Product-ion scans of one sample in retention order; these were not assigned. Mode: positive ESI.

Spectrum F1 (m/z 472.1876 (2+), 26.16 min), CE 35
(269.4144, 0.22);
(292.2376, 0.16);
(310.0779, 0.13);
(335.3198, 0.24);
(360.7624, 1.00);
(395.8036, 0.20);
(453.4241, 0.20);
(454.1097, 0.49);
(463.1418, 0.56);
(822.1606, 0.35)

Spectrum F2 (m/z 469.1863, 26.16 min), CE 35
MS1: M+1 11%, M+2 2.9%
(247.0258, 0.10);
(293.0503, 0.31);
(307.0335, 0.76);
(349.1723, 0.39);
(366.8125, 0.08);
(391.1067, 0.32);
(407.4439, 0.23);
(408.9959, 1.00);
(433.1715, 0.07);
(451.0712, 0.56)

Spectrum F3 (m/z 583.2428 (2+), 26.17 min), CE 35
(269.1164, 0.38);
(361.1136, 0.26);
(407.3183, 0.28);
(420.9667, 0.89);
(469.0349, 0.49);
(471.4647, 0.30);
(489.0721, 0.58);
(555.7299, 0.28);
(565.3456, 1.00);
(697.5555, 0.41)

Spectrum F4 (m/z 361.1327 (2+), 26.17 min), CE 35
(162.8390, 0.09);
(199.0136, 0.11);
(219.4823, 0.09);
(249.7496, 1.00);
(330.0453, 0.09);
(331.1376, 0.13);
(343.2433, 0.09);
(439.1328, 0.18);
(498.3341, 0.11);
(499.1578, 0.33)

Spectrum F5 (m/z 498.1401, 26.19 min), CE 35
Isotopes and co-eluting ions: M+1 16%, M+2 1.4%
(275.9791, 0.16);
(336.0468, 0.31);
(378.0203, 0.16);
(438.0276, 1.00)

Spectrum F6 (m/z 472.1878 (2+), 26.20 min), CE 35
(188.9748, 0.57);
(239.1454, 0.57);
(265.3694, 1.00);
(309.8274, 0.43);
(331.2961, 0.37);
(359.4801, 0.33);
(361.1090, 0.30);
(396.1581, 0.40);
(436.0469, 0.37);
(720.5035, 0.37)

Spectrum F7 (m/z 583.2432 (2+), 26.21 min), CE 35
(359.4474, 0.23);
(361.1674, 0.32);
(367.1310, 0.18);
(420.5412, 0.28);
(439.1793, 0.18);
(471.9583, 0.36);
(479.3561, 0.22);
(551.2640, 0.26);
(564.4893, 0.50);
(565.3550, 1.00)

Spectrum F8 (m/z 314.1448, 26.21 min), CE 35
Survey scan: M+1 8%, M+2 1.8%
(134.9777, 0.24);
(296.3407, 0.35);
(297.0164, 1.00)

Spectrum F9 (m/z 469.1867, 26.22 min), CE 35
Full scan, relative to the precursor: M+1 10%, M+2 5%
(247.1166, 0.16);
(307.0534, 0.49);
(349.0276, 0.33);
(363.1710, 0.08);
(366.9852, 0.16);
(391.0719, 0.24);
(409.1227, 1.00);
(421.3206, 0.13);
(433.1399, 0.10);
(451.0957, 0.45)

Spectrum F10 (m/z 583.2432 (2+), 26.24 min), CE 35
(360.9903, 0.76);
(369.1417, 0.70);
(407.0170, 1.00);
(421.1378, 0.81);
(435.0180, 0.75);
(435.8915, 0.41);
(521.3924, 0.81);
(538.1998, 0.63);
(564.3907, 0.79);
(767.0673, 0.69)

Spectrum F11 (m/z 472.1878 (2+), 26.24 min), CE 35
(135.0503, 0.23);
(249.9677, 0.21);
(310.3021, 0.39);
(326.2936, 0.27);
(360.9029, 1.00);
(368.5247, 0.29);
(412.4653, 0.28);
(428.4467, 0.20);
(448.2652, 0.36);
(454.1853, 0.61)

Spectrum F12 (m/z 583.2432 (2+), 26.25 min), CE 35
(361.0735, 0.98);
(362.3107, 0.16);
(400.7208, 0.11);
(403.3223, 0.18);
(421.0110, 0.20);
(471.8941, 1.00);
(475.3439, 0.19);
(547.2156, 0.14);
(565.1467, 0.56);
(573.9093, 0.12)

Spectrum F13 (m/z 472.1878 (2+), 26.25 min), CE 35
(291.3972, 0.05);
(297.5208, 0.05);
(361.0814, 1.00);
(437.1983, 0.06);
(455.2415, 0.18)

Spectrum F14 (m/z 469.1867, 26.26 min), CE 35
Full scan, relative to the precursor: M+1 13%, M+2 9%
(247.0144, 0.14);
(293.2291, 0.15);
(306.8816, 0.71);
(349.1973, 0.48);
(367.2576, 0.12);
(391.1421, 0.30);
(409.0482, 1.00);
(433.0835, 0.10);
(451.0999, 0.36);
(459.7048, 0.09)

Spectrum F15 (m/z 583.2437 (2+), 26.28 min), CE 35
(361.1302, 1.00);
(469.1016, 0.25);
(471.5027, 0.23);
(472.1091, 0.85);
(499.0426, 0.20);
(537.1484, 0.21);
(565.0931, 0.65);
(570.2511, 0.17);
(571.6035, 0.24);
(707.2951, 0.21)

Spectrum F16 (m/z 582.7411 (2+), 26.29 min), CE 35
(336.5132, 0.56);
(359.0486, 0.55);
(383.4316, 0.66);
(406.2523, 0.44);
(466.2048, 0.44);
(520.1346, 0.55);
(522.0212, 0.47);
(537.8993, 0.54);
(564.2486, 0.96);
(565.1185, 1.00)

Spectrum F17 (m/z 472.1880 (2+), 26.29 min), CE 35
(361.0018, 1.00);
(455.2371, 0.05)

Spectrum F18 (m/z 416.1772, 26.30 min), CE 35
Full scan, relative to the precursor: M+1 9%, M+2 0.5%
(215.1806, 0.05);
(320.8947, 0.46);
(338.9243, 1.00);
(398.7499, 0.19)

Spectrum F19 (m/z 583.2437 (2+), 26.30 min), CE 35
(393.1865, 0.31);
(409.2789, 0.31);
(443.5475, 0.28);
(468.4482, 0.85);
(472.1334, 0.31);
(523.3840, 0.28);
(539.4981, 0.77);
(560.9290, 0.28);
(565.2940, 1.00);
(742.6536, 0.32)

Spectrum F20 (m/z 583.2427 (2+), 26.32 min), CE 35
(361.0851, 0.39);
(408.1859, 0.08);
(436.4924, 0.10);
(450.2399, 0.11);
(468.9221, 0.08);
(471.9949, 1.00);
(550.5821, 0.08);
(554.4309, 0.16);
(560.7656, 0.09);
(565.3134, 0.36)

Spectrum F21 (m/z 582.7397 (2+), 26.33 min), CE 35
(359.0496, 0.60);
(360.0565, 0.63);
(419.2413, 0.52);
(434.3593, 0.35);
(449.5766, 0.45);
(451.2078, 0.38);
(453.1053, 0.65);
(513.4648, 0.35);
(563.5529, 0.34);
(564.2921, 1.00)

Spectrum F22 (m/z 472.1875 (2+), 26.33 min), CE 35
(307.1113, 0.04);
(310.0187, 0.05);
(325.1108, 0.04);
(331.0644, 0.06);
(360.9718, 1.00);
(361.6891, 0.10);
(368.8916, 0.04);
(454.1082, 0.09);
(455.2253, 0.35);
(499.1779, 0.05)

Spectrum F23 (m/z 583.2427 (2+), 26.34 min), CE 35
(362.2410, 0.57);
(469.0760, 0.75);
(479.2751, 1.00);
(539.3272, 0.87);
(565.4196, 0.64);
(566.2861, 0.78);
(574.4180, 0.91);
(575.6346, 0.84);
(739.0444, 0.65);
(746.9996, 0.56)

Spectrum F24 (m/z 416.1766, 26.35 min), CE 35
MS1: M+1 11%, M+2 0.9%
(215.1465, 0.10);
(320.3018, 0.13);
(320.9326, 0.39);
(338.8749, 1.00);
(369.9456, 0.04);
(397.3175, 0.04);
(398.2232, 0.08);
(398.8690, 0.11)

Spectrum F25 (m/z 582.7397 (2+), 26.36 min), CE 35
(305.8894, 0.27);
(359.0696, 0.47);
(421.0186, 0.29);
(434.1341, 0.24);
(465.3207, 0.24);
(471.0668, 0.22);
(486.2411, 0.21);
(523.4147, 0.32);
(564.3568, 0.31);
(565.2503, 1.00)

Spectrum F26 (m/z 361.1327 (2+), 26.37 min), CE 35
(131.0208, 0.10);
(162.8869, 0.12);
(219.5977, 0.18);
(249.5011, 1.00);
(250.1080, 0.31);
(330.6312, 0.28);
(343.1662, 0.23);
(438.9314, 0.14);
(498.3140, 0.16);
(499.2689, 0.31)

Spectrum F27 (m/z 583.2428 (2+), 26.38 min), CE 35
(335.3188, 0.48);
(362.1645, 0.46);
(395.1179, 0.63);
(435.2316, 0.36);
(451.3113, 1.00);
(472.0934, 0.42);
(480.5850, 0.30);
(524.2736, 0.44);
(566.0298, 0.60);
(900.7708, 0.67)

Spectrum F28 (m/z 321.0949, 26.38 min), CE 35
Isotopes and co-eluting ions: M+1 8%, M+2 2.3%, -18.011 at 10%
(158.9068, 0.27);
(186.0429, 0.10);
(215.0301, 0.45);
(219.0112, 0.19);
(222.9869, 0.12);
(260.9907, 0.31);
(274.1892, 0.17);
(275.0526, 0.81);
(284.9370, 0.18);
(302.8705, 1.00)

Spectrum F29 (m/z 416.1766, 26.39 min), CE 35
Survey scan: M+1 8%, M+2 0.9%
(215.1140, 0.09);
(304.7854, 0.09);
(320.8057, 0.59);
(338.8224, 1.00);
(370.0100, 0.05);
(398.2762, 0.13);
(399.1513, 0.06)

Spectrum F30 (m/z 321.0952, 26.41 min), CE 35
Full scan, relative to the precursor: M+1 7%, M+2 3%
(159.0157, 0.35);
(215.0002, 0.16);
(219.0385, 0.18);
(251.8371, 0.11);
(261.0438, 0.50);
(274.1408, 0.35);
(275.1176, 0.78);
(290.1074, 0.17);
(302.3203, 0.31);
(303.1629, 1.00)

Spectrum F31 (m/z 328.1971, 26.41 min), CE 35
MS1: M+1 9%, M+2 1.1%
(102.9577, 0.07);
(120.9187, 1.00);
(183.0355, 0.10);
(282.8300, 0.08);
(309.1881, 0.05);
(310.2261, 0.08)

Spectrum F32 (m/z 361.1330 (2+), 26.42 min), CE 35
(131.0067, 0.10);
(162.9296, 0.08);
(219.6577, 0.08);
(222.8304, 0.06);
(249.7752, 1.00);
(330.8643, 0.27);
(343.0405, 0.06);
(438.2025, 0.04);
(439.1878, 0.09);
(499.0390, 0.36)

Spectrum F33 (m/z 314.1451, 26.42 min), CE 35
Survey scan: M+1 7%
(120.9631, 0.25);
(134.8345, 0.56);
(152.0131, 0.04);
(296.2881, 0.43);
(296.9167, 1.00)

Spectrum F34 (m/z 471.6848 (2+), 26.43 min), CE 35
(224.9140, 0.60);
(263.4590, 0.43);
(291.2497, 0.53);
(322.9858, 0.84);
(351.0758, 1.00);
(380.4950, 0.48);
(425.3983, 0.69);
(435.5699, 0.85);
(443.2150, 0.74);
(453.4925, 0.48)

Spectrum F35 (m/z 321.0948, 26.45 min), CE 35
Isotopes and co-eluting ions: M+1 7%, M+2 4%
(159.0036, 0.26);
(215.0346, 0.29);
(222.8615, 0.10);
(231.0121, 0.19);
(261.0804, 0.26);
(275.0504, 0.60);
(284.9885, 0.33);
(293.0330, 0.10);
(303.2597, 1.00);
(312.1462, 0.09)

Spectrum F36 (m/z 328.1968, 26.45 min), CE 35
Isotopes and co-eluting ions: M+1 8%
(103.0012, 0.09);
(120.9870, 1.00);
(309.1805, 0.08);
(310.2698, 0.07)

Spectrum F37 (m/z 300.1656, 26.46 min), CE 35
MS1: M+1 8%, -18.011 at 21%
(120.9401, 1.00);
(282.7601, 0.62)

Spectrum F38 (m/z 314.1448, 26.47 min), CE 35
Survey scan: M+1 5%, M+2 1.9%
(121.0035, 0.38);
(134.9514, 0.51);
(215.1952, 0.07);
(296.2676, 0.28);
(296.8946, 1.00)

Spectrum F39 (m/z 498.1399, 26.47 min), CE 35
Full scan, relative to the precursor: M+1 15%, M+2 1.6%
(276.0521, 0.09);
(277.0786, 0.14);
(335.9260, 0.11);
(337.0663, 0.35);
(349.1584, 0.11);
(379.1752, 0.09);
(387.3859, 0.07);
(421.0400, 0.07);
(438.1742, 0.23);
(439.1751, 1.00)

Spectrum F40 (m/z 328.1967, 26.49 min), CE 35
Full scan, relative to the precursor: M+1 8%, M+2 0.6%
(102.9887, 0.07);
(120.9098, 1.00);
(282.9375, 0.05);
(309.2734, 0.06);
(310.3187, 0.04)

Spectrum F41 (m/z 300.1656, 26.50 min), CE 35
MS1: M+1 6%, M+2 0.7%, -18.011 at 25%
(102.9588, 0.06);
(120.9993, 1.00);
(282.0635, 0.04);
(282.7980, 0.54)

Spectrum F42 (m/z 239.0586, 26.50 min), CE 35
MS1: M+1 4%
(101.0107, 0.06);
(132.9995, 0.05);
(220.9846, 1.00)

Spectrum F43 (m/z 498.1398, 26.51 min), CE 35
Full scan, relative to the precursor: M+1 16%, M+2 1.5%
(277.0840, 0.20);
(336.1758, 0.16);
(337.0462, 0.38);
(378.2798, 0.07);
(379.0456, 0.16);
(388.2183, 0.05);
(399.1592, 0.11);
(421.1305, 0.09);
(438.1502, 0.20);
(439.1807, 1.00)

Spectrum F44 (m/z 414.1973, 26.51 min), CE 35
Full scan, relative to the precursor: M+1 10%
(199.0250, 0.76);
(215.2304, 0.26);
(217.0945, 0.32);
(228.9069, 0.14);
(258.8986, 0.37);
(264.7168, 0.29);
(295.0850, 0.83);
(395.3173, 0.62);
(396.3301, 1.00);
(397.1367, 0.16)

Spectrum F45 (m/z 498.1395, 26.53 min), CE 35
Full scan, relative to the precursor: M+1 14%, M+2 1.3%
(276.0627, 0.17);
(336.0233, 0.41);
(336.9870, 0.05);
(378.1290, 0.15);
(438.1350, 1.00)

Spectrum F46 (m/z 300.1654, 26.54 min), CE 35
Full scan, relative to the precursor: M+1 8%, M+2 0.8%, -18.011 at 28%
(103.0087, 0.04);
(121.0058, 1.00);
(281.9261, 0.10);
(282.8359, 0.48)

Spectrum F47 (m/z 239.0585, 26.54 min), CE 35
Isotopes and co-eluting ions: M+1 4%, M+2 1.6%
(100.9693, 0.06);
(132.9514, 0.05);
(220.9726, 1.00)

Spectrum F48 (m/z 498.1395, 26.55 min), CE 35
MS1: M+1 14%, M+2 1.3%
(275.9957, 0.08);
(277.1176, 0.16);
(336.1996, 0.11);
(337.1600, 0.34);
(349.1500, 0.06);
(361.1123, 0.05);
(379.1090, 0.13);
(399.1996, 0.14);
(438.2127, 0.22);
(439.0780, 1.00)

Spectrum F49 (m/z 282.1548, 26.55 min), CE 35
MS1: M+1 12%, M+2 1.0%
(84.9405, 0.91);
(102.9270, 0.10);
(240.0747, 0.05);
(246.8922, 0.05);
(252.0952, 0.06);
(260.7647, 0.05);
(264.2700, 0.85);
(265.1202, 0.45);
(266.1359, 1.00);
(267.0441, 0.11)

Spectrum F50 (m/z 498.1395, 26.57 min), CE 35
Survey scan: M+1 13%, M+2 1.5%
(276.0728, 0.19);
(335.9838, 0.29);
(378.1546, 0.14);
(420.2047, 0.05);
(438.1019, 1.00)

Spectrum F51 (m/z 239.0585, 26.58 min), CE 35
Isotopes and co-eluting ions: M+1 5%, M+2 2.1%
(100.9290, 0.05);
(132.9149, 0.05);
(221.0068, 1.00)

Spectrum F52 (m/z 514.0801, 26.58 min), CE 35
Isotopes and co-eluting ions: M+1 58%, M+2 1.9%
(425.9979, 1.00);
(474.9716, 0.05);
(496.2086, 0.06)

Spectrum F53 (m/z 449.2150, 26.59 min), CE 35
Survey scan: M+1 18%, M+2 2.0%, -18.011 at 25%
(167.0236, 0.96);
(253.0367, 0.12);
(263.1891, 1.00);
(333.0676, 0.14);
(367.1642, 0.04);
(391.6925, 0.07);
(405.4222, 0.08);
(431.2710, 0.39);
(435.4950, 0.06)

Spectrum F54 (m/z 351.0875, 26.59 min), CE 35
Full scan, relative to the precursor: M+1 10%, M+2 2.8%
(171.0234, 0.15);
(188.9542, 1.00)

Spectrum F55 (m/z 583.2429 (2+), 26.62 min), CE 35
(344.9775, 0.23);
(361.0900, 1.00);
(387.2690, 0.14);
(449.3226, 0.18);
(482.8108, 0.15);
(485.1323, 0.30);
(537.1022, 0.15);
(547.2559, 0.15);
(562.7126, 0.27);
(565.2936, 0.57)

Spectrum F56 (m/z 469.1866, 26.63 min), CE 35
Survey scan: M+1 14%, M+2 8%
(229.0489, 0.05);
(247.0028, 0.13);
(307.0466, 0.47);
(349.1017, 0.31);
(367.1856, 0.15);
(391.1076, 0.23);
(409.0768, 1.00);
(450.9668, 0.19);
(459.9513, 0.04)

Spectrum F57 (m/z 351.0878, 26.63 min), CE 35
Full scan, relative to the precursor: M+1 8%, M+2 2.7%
(170.9714, 0.13);
(188.9368, 1.00)

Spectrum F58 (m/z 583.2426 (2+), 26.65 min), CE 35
(361.0174, 1.00);
(401.3720, 0.23);
(435.2492, 0.24);
(450.5317, 0.22);
(453.2956, 0.19);
(465.2861, 0.18);
(471.4821, 0.37);
(529.5393, 0.17);
(564.5530, 0.52);
(565.3601, 0.92)

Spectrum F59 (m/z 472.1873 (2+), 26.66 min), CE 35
(250.0710, 0.06);
(330.9661, 0.08);
(361.0096, 1.00);
(565.5661, 0.04)

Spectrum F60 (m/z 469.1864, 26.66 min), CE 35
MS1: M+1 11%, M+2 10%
(247.0866, 0.09);
(307.0767, 0.35);
(349.0426, 0.25);
(367.1180, 0.12);
(391.1761, 0.32);
(409.1931, 1.00);
(451.1255, 0.08)

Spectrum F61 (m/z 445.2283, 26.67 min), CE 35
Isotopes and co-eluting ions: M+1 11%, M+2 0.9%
(217.0029, 0.27);
(283.1738, 0.69);
(329.3147, 0.60);
(345.2224, 0.48);
(386.0875, 0.29);
(401.3722, 1.00);
(408.0905, 0.73);
(423.3240, 0.59);
(427.3709, 0.47);
(428.3815, 0.36)

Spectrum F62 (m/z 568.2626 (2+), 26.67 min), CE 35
(227.9852, 0.17);
(437.2972, 0.19);
(438.1003, 0.18);
(454.0224, 0.26);
(455.1819, 1.00);
(468.0713, 0.45);
(491.4797, 0.75);
(523.4114, 0.17);
(549.3027, 0.77);
(550.3318, 0.45)

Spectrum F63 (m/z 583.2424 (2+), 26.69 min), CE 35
(259.0673, 0.45);
(359.1093, 0.54);
(361.0458, 0.59);
(471.7583, 0.68);
(479.2348, 0.80);
(484.7314, 0.62);
(564.7519, 1.00);
(565.4236, 0.90);
(573.7039, 0.50);
(885.2031, 0.38)

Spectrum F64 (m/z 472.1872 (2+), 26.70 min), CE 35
(361.0081, 1.00);
(499.0166, 0.05)

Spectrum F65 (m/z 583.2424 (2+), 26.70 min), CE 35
(323.0582, 0.07);
(361.0174, 1.00);
(434.8304, 0.13);
(453.1890, 0.12);
(472.0555, 0.34);
(479.0733, 0.07);
(485.0581, 0.28);
(548.7886, 0.08);
(565.2200, 0.14);
(566.3362, 0.08)

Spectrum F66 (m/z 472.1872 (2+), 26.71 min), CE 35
(361.3842, 1.00)

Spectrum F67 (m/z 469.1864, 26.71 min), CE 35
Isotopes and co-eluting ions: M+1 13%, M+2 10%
(246.9566, 0.08);
(307.0419, 0.39);
(331.1028, 0.06);
(349.1144, 0.18);
(367.0337, 0.17);
(391.0877, 0.25);
(409.1384, 1.00);
(451.0958, 0.06)

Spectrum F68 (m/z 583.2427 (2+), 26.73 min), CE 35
(360.9722, 1.00);
(420.2162, 0.21);
(468.9387, 0.33);
(471.9523, 0.55);
(485.0164, 0.37);
(493.0067, 0.15);
(499.2751, 0.15);
(547.4297, 0.18);
(565.0999, 0.51);
(873.5381, 0.18)

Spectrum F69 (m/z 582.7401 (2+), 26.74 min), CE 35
(359.1698, 0.82);
(360.2591, 0.55);
(421.2606, 0.64);
(451.4711, 0.50);
(453.2463, 0.56);
(456.4611, 0.58);
(469.1875, 0.62);
(522.1252, 1.00);
(536.5293, 0.80);
(565.2913, 0.70)

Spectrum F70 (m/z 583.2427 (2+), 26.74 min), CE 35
(354.9559, 0.29);
(360.9797, 0.58);
(371.3568, 0.41);
(449.5436, 0.30);
(469.0497, 0.81);
(482.1426, 0.45);
(485.3432, 0.35);
(494.0217, 0.47);
(495.1238, 0.49);
(565.2855, 1.00)

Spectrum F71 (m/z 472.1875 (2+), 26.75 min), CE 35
(361.4016, 1.00)

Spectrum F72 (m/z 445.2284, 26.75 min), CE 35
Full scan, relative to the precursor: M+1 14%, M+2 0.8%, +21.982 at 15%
(287.1473, 0.35);
(299.1727, 0.50);
(309.3230, 0.42);
(347.2451, 0.28);
(357.2194, 0.31);
(360.3153, 0.26);
(397.2344, 0.24);
(401.3386, 0.33);
(413.1393, 0.46);
(427.3277, 1.00)

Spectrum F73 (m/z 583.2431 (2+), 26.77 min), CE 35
(337.0626, 0.15);
(361.0107, 1.00);
(421.2083, 0.17);
(449.2782, 0.08);
(469.0233, 0.34);
(472.1359, 0.46);
(503.2746, 0.10);
(538.1004, 0.13);
(539.0876, 0.12);
(565.2568, 0.51)

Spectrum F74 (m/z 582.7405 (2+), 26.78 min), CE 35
(359.2042, 1.00);
(360.0476, 0.84);
(393.3436, 0.72);
(507.2538, 0.45);
(521.3168, 0.45);
(529.6538, 0.57);
(539.3555, 0.63);
(558.4114, 0.95);
(564.2612, 0.62);
(565.2908, 0.65)

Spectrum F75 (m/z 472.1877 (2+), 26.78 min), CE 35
(250.1045, 0.04);
(361.3816, 1.00)

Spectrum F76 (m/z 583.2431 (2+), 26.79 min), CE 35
(361.2065, 0.41);
(421.1388, 0.23);
(435.3867, 0.35);
(449.1475, 0.35);
(469.2507, 1.00);
(472.6432, 0.81);
(481.8888, 0.30);
(565.2607, 0.66);
(566.2761, 0.21);
(574.5738, 0.22)

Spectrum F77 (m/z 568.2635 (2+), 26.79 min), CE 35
(435.0726, 0.84);
(438.0370, 0.49);
(452.3240, 0.70);
(454.9443, 0.36);
(456.9183, 0.35);
(469.7397, 0.40);
(491.4203, 0.36);
(549.1497, 1.00);
(550.3547, 0.35);
(738.4414, 0.34)

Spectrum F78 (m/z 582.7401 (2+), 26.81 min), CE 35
(248.0251, 0.34);
(316.2415, 0.36);
(320.4603, 0.44);
(360.1877, 0.82);
(378.3705, 0.36);
(421.2499, 0.38);
(449.5582, 0.51);
(468.9388, 0.89);
(564.1669, 1.00);
(565.3568, 0.78)

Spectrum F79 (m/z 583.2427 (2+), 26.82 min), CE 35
(323.0750, 0.26);
(361.2255, 0.69);
(362.2678, 0.30);
(407.2663, 0.35);
(452.2672, 0.29);
(469.2028, 1.00);
(539.1452, 0.45);
(552.3779, 0.32);
(565.2191, 0.97);
(566.3591, 0.28)

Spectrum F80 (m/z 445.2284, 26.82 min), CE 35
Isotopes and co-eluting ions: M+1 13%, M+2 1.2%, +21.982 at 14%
(148.9801, 0.50);
(197.1288, 0.81);
(357.0742, 0.68);
(362.0823, 0.56);
(372.0548, 0.44);
(401.4192, 0.96);
(415.2554, 0.44);
(417.4400, 0.81);
(422.0591, 0.50);
(427.1573, 1.00)

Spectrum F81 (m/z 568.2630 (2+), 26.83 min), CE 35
(313.0949, 0.47);
(345.8989, 0.54);
(435.7972, 0.65);
(468.0548, 0.65);
(469.6872, 0.51);
(539.6225, 0.56);
(550.2703, 1.00);
(737.7823, 0.85);
(869.3140, 0.63);
(870.5989, 0.48)

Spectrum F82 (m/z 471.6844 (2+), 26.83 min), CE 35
(309.1733, 0.86);
(310.1964, 0.39);
(341.0498, 0.28);
(360.0577, 0.71);
(360.7032, 1.00);
(393.0940, 0.28);
(411.2340, 0.55);
(453.4153, 0.31);
(454.2940, 0.51);
(462.1296, 0.30)

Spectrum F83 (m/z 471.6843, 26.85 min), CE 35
(215.0007, 0.06);
(291.1662, 0.12);
(309.1676, 0.47);
(339.1496, 0.08);
(346.3401, 0.06);
(360.3564, 1.00);
(410.1640, 0.05);
(427.3773, 0.23);
(453.1263, 0.10);
(454.2476, 0.17)

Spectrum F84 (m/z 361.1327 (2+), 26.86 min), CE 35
(162.9086, 0.14);
(198.8152, 0.09);
(219.8098, 0.12);
(222.9136, 0.11);
(249.8629, 1.00);
(316.9312, 0.07);
(330.9190, 0.29);
(343.1916, 0.09);
(439.0659, 0.24);
(499.1671, 0.53)

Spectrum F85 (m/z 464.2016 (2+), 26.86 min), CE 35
(227.2849, 0.17);
(298.3509, 0.24);
(311.3992, 0.40);
(316.4304, 0.35);
(344.1872, 0.22);
(352.7668, 0.56);
(420.2152, 0.51);
(446.4101, 0.40);
(455.8331, 1.00);
(609.1627, 0.42)

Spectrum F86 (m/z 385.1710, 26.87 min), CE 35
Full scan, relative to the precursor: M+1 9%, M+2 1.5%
(213.9478, 0.05);
(215.1145, 1.00);
(223.0156, 0.31);
(269.1568, 0.26);
(274.0002, 0.06);
(307.2669, 0.05);
(333.1743, 0.07);
(339.2499, 0.35);
(367.1502, 0.48);
(375.9406, 0.07)

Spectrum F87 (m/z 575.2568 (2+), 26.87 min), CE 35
(259.1750, 0.08);
(335.2771, 0.07);
(336.9772, 0.33);
(399.2135, 1.00);
(401.4022, 0.05);
(412.2228, 0.08);
(423.3442, 0.06);
(464.1075, 0.08);
(529.2673, 0.09);
(557.3719, 0.19)

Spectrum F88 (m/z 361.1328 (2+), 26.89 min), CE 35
(162.9266, 0.11);
(219.7177, 0.14);
(222.9796, 0.11);
(249.8356, 1.00);
(301.0670, 0.07);
(310.0910, 0.08);
(317.1206, 0.09);
(330.9688, 0.27);
(439.0889, 0.18);
(499.1959, 0.38)

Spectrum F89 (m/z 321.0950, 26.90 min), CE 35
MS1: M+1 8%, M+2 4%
(158.0216, 0.18);
(203.0695, 0.16);
(219.0680, 0.19);
(231.1095, 0.16);
(261.1043, 0.34);
(275.1456, 0.62);
(285.0574, 0.18);
(290.2336, 0.16);
(291.1424, 0.25);
(303.2768, 1.00)

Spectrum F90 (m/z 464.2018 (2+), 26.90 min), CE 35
(249.8779, 0.53);
(315.0609, 1.00);
(316.1070, 0.57);
(335.0227, 0.61);
(353.2161, 0.75);
(379.9398, 0.57);
(402.1456, 0.53);
(420.2570, 0.71);
(445.1899, 0.61);
(447.0792, 0.95)

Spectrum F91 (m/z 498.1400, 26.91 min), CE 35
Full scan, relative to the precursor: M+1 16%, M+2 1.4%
(276.0009, 0.11);
(277.1271, 0.14);
(335.9712, 0.13);
(337.0524, 0.32);
(349.0539, 0.06);
(378.2663, 0.06);
(379.1408, 0.13);
(421.1086, 0.07);
(438.2544, 0.24);
(439.0676, 1.00)

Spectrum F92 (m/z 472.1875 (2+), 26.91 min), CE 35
(360.9681, 0.46);
(361.6305, 1.00);
(397.0969, 0.04);
(437.4356, 0.05);
(455.3212, 0.26);
(500.2970, 0.05)

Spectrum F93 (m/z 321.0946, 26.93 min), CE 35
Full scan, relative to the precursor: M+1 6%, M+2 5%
(159.0115, 0.10);
(215.0057, 0.23);
(231.0612, 0.10);
(255.1573, 0.10);
(260.7381, 0.24);
(275.0759, 0.50);
(290.8618, 0.15);
(302.1882, 0.11);
(303.0979, 1.00);
(311.9579, 0.18)

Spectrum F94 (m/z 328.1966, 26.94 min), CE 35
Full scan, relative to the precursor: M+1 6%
(102.9777, 0.04);
(120.9414, 0.58);
(239.0773, 1.00);
(240.0884, 0.27)

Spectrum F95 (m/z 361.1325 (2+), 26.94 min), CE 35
(163.0530, 0.09);
(198.7655, 0.16);
(249.7493, 1.00);
(309.7920, 0.14);
(317.2165, 0.08);
(330.8469, 0.26);
(343.3268, 0.10);
(439.0955, 0.09);
(497.6708, 0.10);
(499.3100, 0.29)

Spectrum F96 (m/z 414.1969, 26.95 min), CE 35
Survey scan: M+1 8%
(199.1187, 1.00);
(215.0351, 0.11);
(217.1184, 0.48);
(228.9628, 0.11);
(303.2252, 0.15);
(308.2140, 0.21);
(395.2851, 0.25);
(396.1779, 0.42);
(396.8735, 0.71);
(404.7446, 0.12)

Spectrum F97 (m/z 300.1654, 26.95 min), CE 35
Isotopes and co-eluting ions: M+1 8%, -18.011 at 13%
(102.9705, 0.05);
(120.9116, 1.00);
(281.8279, 0.08);
(282.8166, 0.69)

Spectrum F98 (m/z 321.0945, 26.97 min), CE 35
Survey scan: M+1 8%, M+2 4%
(159.0493, 0.15);
(203.0867, 0.15);
(215.0545, 0.26);
(219.0526, 0.18);
(255.1940, 0.17);
(261.0791, 0.21);
(275.0612, 0.44);
(291.1532, 0.19);
(302.2194, 0.30);
(303.2019, 1.00)

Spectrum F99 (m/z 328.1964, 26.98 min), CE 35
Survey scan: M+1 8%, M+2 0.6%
(103.0010, 0.05);
(120.9072, 1.00);
(239.0829, 0.64);
(240.1550, 0.19)

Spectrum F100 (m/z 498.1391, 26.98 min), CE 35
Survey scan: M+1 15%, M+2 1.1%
(276.0571, 0.17);
(336.0529, 0.32);
(378.1279, 0.15);
(420.1846, 0.04);
(438.0866, 1.00);
(451.3003, 0.09)

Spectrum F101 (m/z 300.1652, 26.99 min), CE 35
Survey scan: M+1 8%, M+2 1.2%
(120.9180, 1.00);
(281.8262, 0.06);
(282.7941, 0.60)

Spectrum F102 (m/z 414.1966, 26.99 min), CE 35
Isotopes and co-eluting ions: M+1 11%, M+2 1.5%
(153.0187, 0.14);
(199.0289, 0.98);
(216.9709, 0.47);
(228.8640, 0.14);
(264.8295, 0.17);
(294.9023, 0.27);
(308.1166, 0.10);
(395.3706, 0.24);
(396.7586, 1.00);
(405.3006, 0.23)

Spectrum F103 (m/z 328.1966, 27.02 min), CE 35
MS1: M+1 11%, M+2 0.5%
(102.8992, 0.08);
(120.8994, 1.00);
(239.1233, 0.37);
(240.2020, 0.10);
(282.9922, 0.06);
(310.3819, 0.05)

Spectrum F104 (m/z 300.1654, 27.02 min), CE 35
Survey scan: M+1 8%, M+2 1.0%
(103.0005, 0.04);
(120.9200, 1.00);
(281.9776, 0.12);
(282.8133, 0.50)

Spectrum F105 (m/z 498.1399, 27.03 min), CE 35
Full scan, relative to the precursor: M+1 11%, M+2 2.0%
(276.0460, 0.15);
(335.9538, 0.30);
(378.1006, 0.16);
(438.0888, 1.00);
(451.3235, 0.21)

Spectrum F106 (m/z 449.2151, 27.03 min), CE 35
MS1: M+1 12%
(167.0097, 1.00);
(263.2157, 0.11);
(431.3220, 0.04)

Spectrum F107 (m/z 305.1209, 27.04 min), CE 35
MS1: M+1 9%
(143.0134, 1.00);
(184.9925, 0.12);
(203.1131, 0.10);
(215.0157, 0.05);
(259.0883, 0.07);
(269.0592, 0.04);
(275.0055, 0.05);
(287.2171, 0.28)

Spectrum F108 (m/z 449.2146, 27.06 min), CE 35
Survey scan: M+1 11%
(166.9657, 1.00);
(263.0758, 0.14)

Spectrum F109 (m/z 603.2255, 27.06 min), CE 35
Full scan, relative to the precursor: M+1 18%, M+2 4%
(291.1730, 0.35);
(337.2128, 0.29);
(364.9409, 0.47);
(422.9315, 0.35);
(463.1401, 0.29);
(473.0936, 0.68);
(527.2252, 0.34);
(557.0069, 0.26);
(566.2872, 0.22);
(585.2303, 1.00)

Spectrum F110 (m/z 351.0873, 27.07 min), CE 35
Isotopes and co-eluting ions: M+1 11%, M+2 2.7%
(170.9553, 0.11);
(188.8847, 1.00)

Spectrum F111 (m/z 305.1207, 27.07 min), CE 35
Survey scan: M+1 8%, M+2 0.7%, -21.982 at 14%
(143.0289, 1.00);
(185.0326, 0.12);
(202.9870, 0.10);
(221.2787, 0.04);
(259.2980, 0.05);
(286.2744, 0.04);
(287.2035, 0.21)

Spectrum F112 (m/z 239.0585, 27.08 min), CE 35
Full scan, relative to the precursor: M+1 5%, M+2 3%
(101.0120, 0.05);
(132.9049, 0.06);
(221.0063, 1.00)

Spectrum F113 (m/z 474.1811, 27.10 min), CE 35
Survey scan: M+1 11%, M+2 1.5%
(231.0174, 0.05);
(248.9619, 0.07);
(375.0658, 0.05);
(392.9070, 0.40);
(410.9429, 1.00);
(456.2774, 0.06)

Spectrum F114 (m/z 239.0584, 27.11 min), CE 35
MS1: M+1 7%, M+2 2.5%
(100.9335, 0.05);
(132.9914, 0.05);
(221.0136, 1.00)

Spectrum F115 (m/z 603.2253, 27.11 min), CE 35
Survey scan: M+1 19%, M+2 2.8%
(238.9478, 0.20);
(336.9357, 0.26);
(413.3883, 0.16);
(473.1902, 1.00);
(477.4321, 0.18);
(505.1829, 0.12);
(513.2303, 0.12);
(523.4675, 0.20);
(585.1725, 0.54);
(585.9138, 0.15)

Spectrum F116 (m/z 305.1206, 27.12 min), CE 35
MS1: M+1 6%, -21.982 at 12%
(142.9297, 1.00);
(173.0209, 0.06);
(174.9635, 0.05);
(183.1643, 0.11);
(184.9776, 0.13);
(203.1226, 0.07);
(215.0079, 0.06);
(259.1938, 0.06);
(269.0425, 0.04);
(287.1253, 0.46)

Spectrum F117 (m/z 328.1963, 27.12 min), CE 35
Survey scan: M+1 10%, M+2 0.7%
(102.9610, 0.07);
(120.9702, 1.00);
(122.0230, 0.35);
(217.9500, 0.09);
(239.0734, 0.13);
(251.1025, 0.12);
(252.9256, 0.16);
(287.8200, 0.06);
(310.3738, 0.07);
(311.2159, 0.18)

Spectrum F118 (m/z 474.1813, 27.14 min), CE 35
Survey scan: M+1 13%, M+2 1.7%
(248.9021, 0.07);
(374.9022, 0.18);
(393.0059, 0.38);
(410.8126, 1.00)

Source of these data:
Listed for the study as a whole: Petroselinum crispum, blank sample
Mass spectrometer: LTQ-FT (Thermo Fisher Scientific)
This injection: treatment: cultivation shelf grown, 15N labeled; tissue: shoot; cultivar: Paramount
Dataset: LC-MS analysis of parsley
Accession: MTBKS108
